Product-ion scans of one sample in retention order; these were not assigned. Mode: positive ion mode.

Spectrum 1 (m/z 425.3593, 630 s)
| m/z | rel. int. |
|---|---|
| 425.359 | 100 |
| 126.987 | 16 |
| 116.976 | 15 |
| 148.082 | 14 |
| 263.198 | 13 |
| 237.015 | 12 |
| 299.250 | 12 |
| 386.061 | 12 |
| 133.105 | 11 |
| 156.985 | 11 |
| 233.184 | 11 |
| 121.029 | 11 |
| 184.886 | 11 |
| 191.111 | 10 |
| 287.140 | 10 |
| 327.257 | 10 |
| 126.965 | 10 |
| 211.142 | 10 |
| 407.246 | 10 |
| 150.058 | 9 |
| 186.916 | 9 |
| 321.133 | 9 |
| 423.310 | 9 |
| 213.166 | 9 |
| 258.099 | 9 |
| 129.074 | 9 |
| 324.326 | 9 |
| 145.115 | 9 |

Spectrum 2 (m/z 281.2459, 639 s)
| m/z | rel. int. |
|---|---|
| 149.023 | 100 |
| 150.027 | 24 |
| 135.116 | 17 |
| 149.132 | 17 |
| 121.027 | 14 |
| 91.054 | 10 |
| 163.146 | 10 |
| 178.164 | 8 |
| 111.080 | 7 |
| 123.102 | 7 |
| 159.084 | 7 |
| 199.114 | 7 |
| 119.088 | 7 |
| 205.237 | 7 |
| 210.096 | 6 |
| 97.101 | 6 |
| 105.072 | 6 |
| 209.136 | 6 |
| 153.130 | 6 |
| 175.150 | 6 |
| 187.117 | 6 |
| 203.883 | 6 |
| 236.880 | 6 |
| 143.091 | 6 |
| 121.101 | 6 |
| 117.071 | 6 |
| 182.134 | 6 |
| 213.892 | 6 |

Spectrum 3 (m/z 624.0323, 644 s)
| m/z | rel. int. |
|---|---|
| 622.028 | 100 |
| 540.005 | 12 |
| 477.987 | 5 |
| 558.015 | 4 |
| 393.968 | 3 |

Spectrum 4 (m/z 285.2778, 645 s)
| m/z | rel. int. |
|---|---|
| 145.105 | 100 |
| 159.077 | 75 |
| 177.126 | 72 |
| 133.098 | 70 |
| 173.131 | 67 |
| 147.117 | 66 |
| 213.167 | 65 |
| 201.128 | 64 |
| 147.079 | 63 |
| 159.114 | 63 |
| 171.114 | 59 |
| 135.077 | 58 |
| 165.125 | 56 |
| 227.146 | 56 |
| 243.174 | 56 |
| 119.084 | 54 |
| 199.143 | 52 |
| 285.274 | 52 |
| 187.110 | 50 |
| 92.064 | 48 |
| 137.091 | 48 |
| 95.049 | 47 |
| 121.100 | 44 |
| 241.154 | 40 |
| 108.090 | 39 |
| 257.190 | 39 |
| 172.120 | 38 |
| 283.204 | 38 |

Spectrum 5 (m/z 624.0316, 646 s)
| m/z | rel. int. |
|---|---|
| 622.028 | 100 |
| 540.005 | 11 |
| 477.987 | 5 |
| 558.015 | 4 |

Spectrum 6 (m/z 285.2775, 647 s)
| m/z | rel. int. |
|---|---|
| 119.084 | 100 |
| 201.127 | 92 |
| 147.119 | 88 |
| 283.204 | 84 |
| 173.132 | 66 |
| 107.085 | 65 |
| 191.140 | 64 |
| 183.115 | 57 |
| 135.115 | 57 |
| 105.068 | 55 |
| 121.102 | 55 |
| 161.092 | 54 |
| 171.078 | 54 |
| 203.140 | 54 |
| 229.203 | 53 |
| 217.159 | 53 |
| 139.112 | 52 |
| 187.114 | 51 |
| 149.131 | 51 |
| 145.101 | 49 |
| 213.161 | 49 |
| 188.158 | 48 |
| 156.091 | 47 |
| 171.115 | 47 |
| 213.125 | 46 |
| 269.225 | 45 |
| 163.114 | 42 |
| 159.112 | 41 |

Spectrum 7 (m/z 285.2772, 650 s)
| m/z | rel. int. |
|---|---|
| 107.085 | 100 |
| 187.110 | 63 |
| 159.079 | 60 |
| 201.128 | 60 |
| 173.092 | 54 |
| 145.099 | 51 |
| 157.097 | 49 |
| 121.099 | 48 |
| 159.115 | 48 |
| 133.101 | 43 |
| 143.082 | 39 |
| 175.110 | 39 |
| 119.084 | 39 |
| 135.117 | 37 |
| 171.117 | 36 |
| 149.134 | 36 |
| 243.170 | 36 |
| 202.130 | 33 |
| 109.100 | 33 |
| 283.205 | 33 |
| 163.110 | 32 |
| 211.143 | 32 |
| 242.162 | 32 |
| 229.159 | 31 |
| 191.173 | 30 |
| 213.165 | 29 |
| 105.068 | 29 |
| 137.129 | 29 |

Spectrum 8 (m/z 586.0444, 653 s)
| m/z | rel. int. |
|---|---|
| 558.013 | 100 |
| 586.046 | 35 |
| 327.231 | 21 |
| 301.129 | 19 |
| 393.965 | 12 |
| 559.026 | 12 |
| 265.242 | 11 |
| 455.988 | 11 |
| 475.986 | 11 |
| 357.200 | 10 |
| 309.185 | 10 |
| 301.153 | 9 |
| 388.164 | 9 |
| 494.001 | 9 |
| 287.231 | 9 |
| 177.107 | 9 |
| 311.293 | 8 |
| 350.231 | 8 |
| 419.352 | 8 |
| 521.062 | 8 |
| 177.149 | 8 |
| 289.925 | 8 |
| 449.226 | 8 |
| 250.161 | 8 |
| 433.984 | 8 |
| 255.200 | 8 |
| 413.980 | 8 |
| 583.357 | 8 |

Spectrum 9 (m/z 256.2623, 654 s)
| m/z | rel. int. |
|---|---|
| 256.263 | 100 |
| 172.164 | 12 |
| 214.127 | 7 |
| 142.075 | 7 |
| 133.098 | 7 |
| 185.094 | 7 |
| 198.070 | 7 |
| 242.171 | 7 |
| 95.084 | 6 |
| 88.966 | 6 |
| 97.101 | 5 |
| 103.096 | 5 |
| 117.114 | 5 |
| 149.061 | 5 |
| 211.078 | 5 |
| 254.190 | 5 |
| 134.062 | 5 |
| 210.048 | 5 |
| 228.079 | 5 |
| 143.087 | 5 |
| 173.033 | 5 |
| 214.008 | 5 |
| 221.147 | 5 |
| 137.131 | 5 |
| 139.993 | 5 |
| 167.079 | 4 |
| 102.086 | 4 |
| 111.044 | 4 |

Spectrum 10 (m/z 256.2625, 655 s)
| m/z | rel. int. |
|---|---|
| 256.264 | 100 |
| 185.135 | 21 |
| 139.113 | 16 |
| 238.136 | 12 |
| 116.111 | 12 |
| 236.883 | 11 |
| 102.088 | 11 |
| 92.045 | 11 |
| 197.124 | 11 |
| 211.118 | 10 |
| 175.147 | 10 |
| 182.190 | 10 |
| 240.097 | 10 |
| 94.066 | 9 |
| 215.172 | 9 |
| 123.115 | 9 |
| 133.100 | 9 |
| 210.089 | 9 |
| 145.012 | 9 |
| 147.121 | 9 |
| 100.069 | 8 |
| 225.896 | 8 |
| 123.077 | 8 |
| 143.082 | 8 |
| 159.112 | 8 |
| 230.873 | 8 |
| 212.203 | 8 |
| 105.067 | 8 |

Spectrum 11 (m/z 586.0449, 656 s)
| m/z | rel. int. |
|---|---|
| 558.011 | 100 |
| 586.050 | 27 |
| 559.007 | 24 |
| 475.989 | 23 |
| 393.975 | 17 |
| 421.251 | 16 |
| 287.238 | 14 |
| 61.983 | 13 |
| 321.279 | 12 |
| 270.104 | 11 |
| 385.162 | 11 |
| 351.959 | 11 |
| 413.979 | 11 |
| 275.178 | 10 |
| 584.457 | 10 |
| 456.995 | 10 |
| 493.050 | 9 |
| 560.004 | 9 |
| 250.979 | 9 |
| 313.203 | 9 |
| 255.153 | 9 |
| 121.107 | 8 |
| 283.269 | 8 |
| 526.995 | 8 |
| 245.125 | 8 |
| 264.243 | 8 |
| 321.242 | 8 |
| 324.068 | 8 |

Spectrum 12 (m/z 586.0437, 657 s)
| m/z | rel. int. |
|---|---|
| 558.013 | 100 |
| 475.988 | 26 |
| 455.978 | 22 |
| 248.979 | 19 |
| 586.046 | 18 |
| 559.011 | 16 |
| 125.988 | 16 |
| 284.271 | 13 |
| 301.139 | 12 |
| 567.442 | 12 |
| 286.820 | 12 |
| 327.228 | 12 |
| 163.146 | 11 |
| 309.222 | 11 |
| 268.983 | 11 |
| 281.152 | 11 |
| 328.228 | 10 |
| 134.083 | 10 |
| 301.285 | 10 |
| 222.966 | 10 |
| 478.949 | 10 |
| 244.068 | 10 |
| 267.943 | 10 |
| 288.995 | 10 |
| 296.991 | 10 |
| 294.932 | 10 |
| 413.978 | 10 |
| 145.016 | 9 |

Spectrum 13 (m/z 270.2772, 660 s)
| m/z | rel. int. |
|---|---|
| 270.278 | 100 |
| 258.197 | 93 |
| 201.162 | 63 |
| 145.099 | 52 |
| 188.118 | 51 |
| 163.113 | 46 |
| 175.146 | 34 |
| 228.145 | 34 |
| 131.083 | 29 |
| 189.164 | 29 |
| 119.083 | 29 |
| 197.140 | 29 |
| 147.119 | 27 |
| 169.101 | 27 |
| 215.144 | 26 |
| 147.079 | 25 |
| 187.146 | 24 |
| 105.065 | 24 |
| 162.101 | 23 |
| 143.082 | 23 |
| 159.114 | 23 |
| 255.205 | 22 |
| 107.086 | 20 |
| 211.146 | 19 |
| 171.114 | 19 |
| 135.116 | 18 |
| 186.226 | 18 |
| 130.127 | 18 |

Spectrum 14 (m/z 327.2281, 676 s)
| m/z | rel. int. |
|---|---|
| 327.227 | 100 |
| 233.904 | 20 |
| 95.086 | 15 |
| 172.989 | 13 |
| 124.121 | 13 |
| 229.225 | 12 |
| 284.291 | 12 |
| 223.151 | 11 |
| 230.871 | 11 |
| 243.881 | 11 |
| 325.217 | 10 |
| 186.221 | 10 |
| 192.896 | 10 |
| 220.870 | 10 |
| 119.088 | 10 |
| 135.112 | 10 |
| 192.871 | 10 |
| 269.201 | 9 |
| 222.853 | 9 |
| 194.883 | 9 |
| 165.115 | 9 |
| 196.986 | 9 |
| 245.228 | 9 |
| 272.206 | 9 |
| 251.912 | 9 |
| 215.889 | 8 |
| 230.892 | 8 |
| 118.980 | 8 |

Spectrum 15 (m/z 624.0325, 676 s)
| m/z | rel. int. |
|---|---|
| 622.029 | 100 |
| 540.004 | 14 |
| 477.989 | 5 |
| 558.014 | 5 |
| 475.990 | 3 |
| 455.985 | 3 |

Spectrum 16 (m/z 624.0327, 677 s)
| m/z | rel. int. |
|---|---|
| 622.029 | 100 |
| 540.006 | 14 |
| 477.987 | 6 |
| 558.016 | 4 |
| 393.970 | 4 |
| 475.993 | 4 |

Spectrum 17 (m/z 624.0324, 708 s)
| m/z | rel. int. |
|---|---|
| 622.029 | 100 |
| 540.005 | 12 |
| 477.988 | 5 |
| 558.015 | 4 |
| 393.970 | 4 |
| 475.991 | 3 |

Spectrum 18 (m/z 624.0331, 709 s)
| m/z | rel. int. |
|---|---|
| 622.029 | 100 |
| 540.005 | 13 |
| 477.988 | 5 |
| 558.015 | 4 |
| 393.970 | 3 |
| 455.986 | 3 |

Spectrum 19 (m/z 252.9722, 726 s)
| m/z | rel. int. |
|---|---|
| 115.963 | 100 |
| 117.959 | 53 |
| 119.954 | 30 |
| 133.970 | 21 |
| 116.961 | 20 |
| 211.943 | 11 |
| 97.954 | 10 |
| 169.082 | 10 |
| 123.016 | 9 |
| 152.947 | 9 |
| 208.008 | 9 |
| 121.874 | 9 |
| 135.968 | 9 |
| 177.123 | 9 |
| 134.969 | 8 |
| 100.960 | 8 |
| 129.988 | 8 |
| 193.081 | 8 |
| 189.876 | 8 |
| 97.992 | 8 |
| 158.929 | 8 |
| 213.889 | 8 |
| 166.974 | 7 |
| 231.079 | 7 |
| 101.961 | 7 |
| 238.087 | 7 |
| 183.904 | 7 |
| 196.917 | 7 |

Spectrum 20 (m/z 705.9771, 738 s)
| m/z | rel. int. |
|---|---|
| 644.010 | 100 |
| 622.028 | 22 |
| 558.976 | 16 |
| 705.979 | 14 |
| 505.437 | 14 |
| 127.041 | 13 |
| 602.014 | 13 |
| 428.672 | 13 |
| 244.130 | 13 |
| 517.267 | 12 |
| 485.475 | 12 |
| 497.816 | 12 |
| 524.726 | 12 |
| 395.017 | 12 |
| 426.781 | 12 |
| 226.150 | 11 |
| 505.558 | 11 |
| 506.193 | 11 |
| 560.725 | 11 |
| 394.946 | 11 |
| 561.615 | 11 |
| 192.948 | 11 |
| 244.053 | 11 |
| 492.835 | 11 |
| 323.775 | 11 |
| 506.815 | 11 |
| 623.068 | 11 |
| 613.592 | 10 |

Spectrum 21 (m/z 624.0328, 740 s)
| m/z | rel. int. |
|---|---|
| 622.029 | 100 |
| 540.004 | 11 |
| 477.988 | 4 |
| 558.014 | 4 |

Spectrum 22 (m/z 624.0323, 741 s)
| m/z | rel. int. |
|---|---|
| 622.029 | 100 |
| 540.004 | 13 |
| 477.987 | 6 |
| 558.015 | 4 |
| 393.969 | 3 |

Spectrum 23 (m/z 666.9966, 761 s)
| m/z | rel. int. |
|---|---|
| 622.023 | 100 |
| 623.030 | 38 |
| 540.002 | 21 |
| 624.026 | 15 |
| 602.015 | 9 |
| 192.937 | 8 |
| 340.931 | 8 |
| 456.999 | 8 |
| 451.956 | 8 |
| 538.322 | 8 |
| 605.910 | 8 |
| 133.070 | 8 |
| 140.092 | 8 |
| 477.001 | 8 |
| 620.935 | 8 |
| 439.143 | 7 |
| 373.956 | 7 |
| 289.947 | 7 |
| 480.233 | 7 |
| 477.990 | 7 |
| 484.140 | 7 |
| 245.077 | 7 |
| 245.109 | 7 |
| 357.226 | 7 |
| 478.980 | 7 |
| 568.835 | 7 |
| 637.970 | 7 |
| 412.873 | 7 |

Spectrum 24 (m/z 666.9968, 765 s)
| m/z | rel. int. |
|---|---|
| 622.027 | 100 |
| 602.019 | 12 |
| 623.031 | 12 |
| 477.979 | 10 |
| 540.001 | 10 |
| 589.403 | 7 |
| 582.013 | 6 |
| 583.007 | 6 |
| 599.673 | 6 |
| 331.988 | 6 |
| 296.169 | 6 |
| 378.892 | 6 |
| 409.901 | 6 |
| 230.891 | 5 |
| 318.781 | 5 |
| 450.934 | 5 |
| 475.978 | 5 |
| 462.689 | 5 |
| 482.121 | 5 |
| 374.964 | 5 |
| 392.464 | 5 |
| 155.076 | 5 |
| 523.761 | 5 |
| 321.817 | 5 |
| 505.079 | 5 |
| 505.160 | 5 |
| 622.139 | 5 |
| 314.327 | 5 |

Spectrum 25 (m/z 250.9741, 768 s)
| m/z | rel. int. |
|---|---|
| 115.958 | 100 |
| 133.970 | 31 |
| 113.962 | 13 |
| 205.938 | 11 |
| 184.929 | 11 |
| 176.978 | 10 |
| 115.981 | 9 |
| 160.968 | 9 |
| 180.910 | 9 |
| 110.071 | 8 |
| 114.966 | 8 |
| 178.029 | 8 |
| 97.992 | 8 |
| 170.966 | 8 |
| 212.151 | 8 |
| 95.088 | 8 |
| 211.144 | 8 |
| 116.961 | 8 |
| 168.922 | 7 |
| 206.917 | 7 |
| 188.937 | 7 |
| 180.940 | 7 |
| 198.933 | 7 |
| 217.928 | 7 |
| 234.947 | 7 |
| 189.077 | 7 |
| 169.858 | 6 |
| 65.016 | 6 |

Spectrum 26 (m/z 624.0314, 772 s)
| m/z | rel. int. |
|---|---|
| 622.029 | 100 |
| 540.005 | 12 |
| 477.989 | 5 |
| 558.015 | 4 |

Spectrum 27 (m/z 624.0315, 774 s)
| m/z | rel. int. |
|---|---|
| 622.029 | 100 |
| 540.004 | 11 |
| 477.987 | 5 |
| 558.015 | 4 |
| 475.991 | 4 |
| 393.969 | 3 |

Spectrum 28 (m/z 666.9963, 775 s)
| m/z | rel. int. |
|---|---|
| 622.026 | 100 |
| 623.030 | 21 |
| 393.973 | 11 |
| 540.007 | 10 |
| 477.990 | 7 |
| 602.021 | 6 |
| 365.825 | 5 |
| 501.699 | 5 |
| 293.177 | 5 |
| 322.007 | 5 |
| 401.825 | 5 |
| 378.997 | 5 |
| 204.969 | 5 |
| 497.101 | 5 |
| 405.995 | 5 |
| 646.974 | 5 |
| 546.791 | 5 |
| 611.919 | 4 |
| 243.947 | 4 |
| 244.167 | 4 |
| 484.735 | 4 |
| 579.677 | 4 |
| 186.965 | 4 |
| 296.194 | 4 |
| 328.913 | 4 |
| 411.078 | 4 |
| 413.964 | 4 |
| 458.143 | 4 |

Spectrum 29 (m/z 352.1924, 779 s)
| m/z | rel. int. |
|---|---|
| 285.091 | 100 |
| 267.081 | 43 |
| 283.065 | 27 |
| 268.083 | 25 |
| 286.093 | 20 |
| 311.067 | 20 |
| 227.010 | 19 |
| 283.037 | 19 |
| 241.027 | 19 |
| 329.077 | 17 |
| 208.998 | 15 |
| 187.014 | 15 |
| 255.042 | 15 |
| 169.007 | 14 |
| 139.991 | 14 |
| 195.029 | 14 |
| 141.997 | 13 |
| 219.130 | 13 |
| 265.067 | 13 |
| 270.899 | 13 |
| 298.106 | 13 |
| 224.997 | 13 |
| 268.041 | 13 |
| 175.000 | 12 |
| 253.097 | 12 |
| 130.111 | 12 |
| 163.146 | 12 |
| 310.153 | 12 |

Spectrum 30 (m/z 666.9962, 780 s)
| m/z | rel. int. |
|---|---|
| 622.025 | 100 |
| 540.006 | 13 |
| 558.017 | 11 |
| 623.026 | 10 |
| 624.040 | 5 |
| 471.868 | 5 |
| 413.969 | 5 |
| 393.969 | 5 |
| 437.982 | 5 |
| 375.961 | 4 |
| 103.994 | 4 |
| 267.943 | 4 |
| 602.013 | 4 |
| 185.977 | 4 |
| 290.910 | 4 |
| 271.086 | 4 |
| 140.080 | 3 |
| 655.949 | 3 |
| 330.954 | 3 |
| 541.016 | 3 |
| 515.953 | 3 |
| 317.046 | 3 |
| 551.127 | 3 |
| 620.559 | 3 |
| 625.029 | 3 |
| 604.991 | 3 |
| 625.531 | 3 |
| 115.957 | 3 |

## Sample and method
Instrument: maXis
Run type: blank
Study: Cave Bacteria Metabolic Profiling
